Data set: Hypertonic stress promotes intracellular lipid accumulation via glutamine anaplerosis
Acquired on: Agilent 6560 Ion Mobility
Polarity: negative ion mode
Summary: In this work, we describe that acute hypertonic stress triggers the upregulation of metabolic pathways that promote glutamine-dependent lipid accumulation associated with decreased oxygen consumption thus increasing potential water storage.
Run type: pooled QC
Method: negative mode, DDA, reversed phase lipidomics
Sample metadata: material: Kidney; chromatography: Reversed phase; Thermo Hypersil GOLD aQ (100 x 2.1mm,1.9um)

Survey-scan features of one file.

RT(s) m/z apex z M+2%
385 534.3556 6.7e3 1 -
385 1029.6874 6.2e3 - -
386 452.3133 3.5e3 1 -
388 548.2965 8.8e3 - -
388 678.3990 3.7e3 - -
389 485.3397 5.3e3 - -
390 719.5642 8.1e3 - -
392 291.2328 8.3e3 1 -
392 692.4504 5.0e3 - -
393 354.3010 4.9e3 - -
400 299.2589 4.5e3 - -
406 445.3171 4.6e3 - -
408 620.3925 9.7e3 1 -
409 267.2327 4.7e3 - -
410 553.3702 4.5e3 - -
414 144.9917 4.2e3 - -
415 722.4608 3.7e3 - -
415 318.9995 3.6e3 - -
417 373.0103 3.6e3 - -
418 437.3036 5.1e3 1 -
419 401.0051 3.7e3 - -
419 259.0005 3.6e3 - -
421 291.0056 3.7e3 - -
423 351.0082 3.6e3 - -
425 308.9994 4.0e3 - -
426 580.3979 4.4e3 1 -
429 176.9980 4.3e3 - -
430 313.0787 4.8e3 - -
434 281.0017 3.6e3 - -
435 638.5769 3.9e3 - -
436 463.2934 4.0e3 - -
437 403.1972 3.7e3 - -
438 394.3329 8.3e3 - -
438 373.1858 3.9e3 - -
438 165.0192 8.6e3 - -
438 173.0453 5.0e3 - -
438 345.1546 3.8e3 - -
440 431.2271 5.6e3 - -
440 665.5894 5.2e3 - -
440 558.3568 4.3e3 - -
440 477.3439 3.8e3 - -
440 509.4207 3.6e3 - -
440 327.2178 3.6e3 - -
441 293.2486 3.7e3 - -
443 231.0877 3.8e3 - -
446 286.9984 3.5e3 - -
447 691.6059 6.3e3 1 -
448 269.0017 3.7e3 - -
448 489.2728 5.0e3 - -
448 315.1446 3.9e3 - -
449 453.3940 4.4e3 - -
449 273.1338 4.1e3 - -
449 313.1649 3.8e3 - -
450 113.0606 1.1e4 - -
450 265.1479 7.6e3 - -
450 415.2320 4.2e3 - -
450 411.3476 4.1e3 - -
450 439.3772 3.9e3 - -
450 139.0070 3.9e3 - -
450 357.1898 3.6e3 - -
450 467.3721 3.6e3 - -
450 474.2865 7.7e3 - -
450 297.1532 7.1e3 - -
450 339.2003 5.4e3 - -
450 481.4249 5.2e3 - -
450 185.0816 4.8e3 - -
450 329.1601 3.8e3 - -
450 421.1905 3.8e3 - -
450 287.1175 3.5e3 - -
451 459.2289 5.2e3 - -
451 313.2378 4.2e3 - -
451 293.1777 4.0e3 - -
451 327.1717 4.0e3 - -
452 299.2591 7.7e3 - -
452 666.5102 5.1e3 1 -
452 312.1720 5.1e3 - -
452 788.5415 5.1e3 1 -
452 373.1863 4.1e3 - -
452 551.3798 5.2e3 1 -
452 341.1832 4.3e3 - -
452 551.4661 3.8e3 - -
452 445.2426 3.7e3 - -
453 387.2017 5.2e3 - -
453 497.4204 3.8e3 - -
453 475.2876 3.6e3 - -
454 994.5887 5.6e3 1 -
454 111.0449 4.5e3 - -
454 283.2566 8.1e3 - -
454 155.0713 4.7e3 - -
454 299.1494 3.6e3 - -
454 339.0073 3.5e3 - -
455 423.3840 5.6e3 1 -
455 487.3558 4.5e3 - -
455 533.2935 3.7e3 - -
456 345.1557 3.8e3 - -
456 669.4567 3.8e3 - -
456 468.3074 3.5e3 - -
458 319.2640 6.5e3 - -
460 146.9656 3.7e3 - -
460 427.3225 3.6e3 - -
465 325.2744 5.1e3 - -
468 465.4311 9.1e3 1 -
473 508.3409 6.6e3 1 -
475 405.0138 3.9e3 - -
475 301.0061 3.7e3 - -
475 433.0147 3.5e3 - -
475 623.4119 6.1e3 - -
483 453.3947 4.6e3 - -
483 387.2018 3.6e3 - -
484 325.1846 8.8e3 1 -
484 431.2289 4.1e3 - -
484 447.0196 3.6e3 - -
484 185.0280 7.9e3 - -
485 311.1688 8.5e3 - -
485 165.0190 7.5e3 - -
485 648.4248 5.2e3 1 -
485 355.2850 3.9e3 - -
485 489.2715 3.5e3 - -
486 265.1474 3.7e3 - -
489 389.2696 4.2e3 - -
491 383.0113 4.1e3 - -
492 236.9969 3.9e3 - -
493 560.3724 7.1e3 1 -
495 319.0026 3.6e3 - -
496 295.2640 4.1e3 - -
498 339.0094 3.9e3 - -
498 286.9961 3.7e3 - -
498 455.0152 3.9e3 - -
500 341.0045 3.9e3 - -
501 433.0104 3.7e3 - -
501 383.0112 3.6e3 - -
503 915.5982 6.4e3 1 24
503 269.0015 3.6e3 - -
504 373.0101 4.3e3 - -
504 495.4415 4.1e3 - -
505 582.4140 8.8e3 1 -
512 165.0405 5.8e3 - -
513 289.0067 3.6e3 - -
514 301.0064 3.7e3 - -
515 319.0014 4.1e3 - -
517 323.0097 4.3e3 - -
517 307.0025 3.9e3 - -
517 308.9995 4.0e3 - -
519 355.0114 3.7e3 - -
521 433.0133 3.6e3 - -
522 176.9978 3.7e3 - -
524 381.0089 3.6e3 - -
524 695.6361 3.8e3 - -
526 808.5332 4.5e3 - -
526 593.4052 3.8e3 - -
527 173.0454 3.7e3 - -
527 224.9979 3.6e3 - -
528 113.0607 8.0e3 - -
529 1269.7658 8.0e3 1 41
529 395.2444 5.5e3 - -
529 1286.7559 4.2e3 1 -
530 185.0278 7.9e3 - -
530 311.1688 6.8e3 - -
530 818.5546 4.3e3 2 -
530 139.0068 4.3e3 - -
531 325.1850 7.0e3 - -
531 165.0189 6.9e3 - -
531 265.1477 3.7e3 - -
531 431.2275 3.6e3 - -
532 834.5500 7.0e3 1 -
532 505.3315 3.8e3 - -
533 301.0082 3.6e3 - -
537 467.0153 3.7e3 - -
540 597.0303 3.6e3 - -
542 176.9978 4.3e3 - -
544 485.0155 3.5e3 - -
547 465.4310 4.9e3 - -
547 333.0105 3.6e3 - -
547 162.9822 3.5e3 - -
549 144.9919 5.1e3 - -
549 625.4278 4.4e3 - -
549 469.0190 3.5e3 - -
551 624.4242 9.8e3 - -
551 405.0151 4.0e3 - -
553 323.0104 4.9e3 - -
555 369.3014 5.0e3 - -
556 677.4337 7.9e3 1 -
557 335.2954 9.2e3 1 -
557 204.9908 4.4e3 - -
558 355.0164 4.7e3 - -
559 536.3716 5.5e3 1 -
559 341.0051 5.2e3 - -
559 559.0261 3.8e3 - -
560 289.0096 3.7e3 - -
561 813.5976 4.5e3 1 -
561 301.0090 4.2e3 - -
561 254.9876 3.7e3 - -
561 192.9907 3.5e3 - -
561 313.0073 3.5e3 - -
562 829.5931 7.4e3 1 -
562 209.0033 4.5e3 - -
562 236.9972 4.0e3 - -
562 455.0185 3.8e3 - -
562 513.0216 3.6e3 - -
563 401.0066 3.8e3 - -
